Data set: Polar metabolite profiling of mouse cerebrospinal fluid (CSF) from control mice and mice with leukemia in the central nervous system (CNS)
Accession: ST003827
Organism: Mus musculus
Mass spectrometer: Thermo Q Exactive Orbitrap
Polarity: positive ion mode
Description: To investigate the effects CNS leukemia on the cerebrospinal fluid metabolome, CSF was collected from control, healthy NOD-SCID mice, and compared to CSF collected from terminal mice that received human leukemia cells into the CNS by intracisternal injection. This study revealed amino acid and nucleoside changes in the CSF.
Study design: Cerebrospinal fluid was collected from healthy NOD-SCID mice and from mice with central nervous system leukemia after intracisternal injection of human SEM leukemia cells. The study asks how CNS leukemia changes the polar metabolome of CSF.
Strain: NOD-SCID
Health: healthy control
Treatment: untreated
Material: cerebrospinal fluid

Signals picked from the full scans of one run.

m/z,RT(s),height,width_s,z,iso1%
635.319,1041,3.2e5,24,-,-
805.257,1041,3.1e5,11,-,-
72.757,1041,3.0e5,36,-,-
73.195,1041,2.9e5,30,-,-
929.256,1041,2.9e5,19,2,156
274.787,1041,2.8e5,35,-,-
79.647,1041,2.6e5,35,-,-
491.100,1041,2.0e5,13,-,-
707.809,1043,2.6e6,25,-,-
811.800,1043,2.5e6,27,-,-
769.809,1043,2.4e6,29,-,-
749.800,1043,2.2e6,30,-,-
665.818,1043,2.2e6,30,-,-
727.818,1043,2.1e6,24,1,19
932.701,1043,1.8e6,29,-,-
813.773,1043,1.8e6,27,-,-
740.783,1043,1.7e6,25,-,-
968.774,1043,1.6e6,33,-,-
561.827,1043,1.2e6,25,-,-
751.773,1043,1.2e6,29,-,-
234.929,1043,1.2e6,43,-,-
157.083,1043,1.2e6,32,-,-
169.980,1043,1.1e6,41,-,-
990.756,1043,1.1e6,32,-,-
526.830,1043,1.0e6,33,-,-
487.867,1043,1.0e6,38,-,-
625.800,1043,9.4e5,19,-,-
645.809,1043,9.3e5,33,-,-
128.944,1043,9.0e5,19,-,-
939.747,1043,8.7e5,24,-,-
404.885,1043,8.7e5,36,-,-
274.925,1043,8.1e5,24,-,-
812.302,1043,7.5e5,14,-,-
781.302,1043,6.6e5,27,2,88
302.904,1043,6.6e5,41,-,-
773.755,1043,6.3e5,13,-,-
426.867,1043,6.1e5,40,-,-
488.868,1043,6.0e5,32,-,-
772.282,1043,5.4e5,21,-,-
248.930,1043,5.3e5,43,-,-
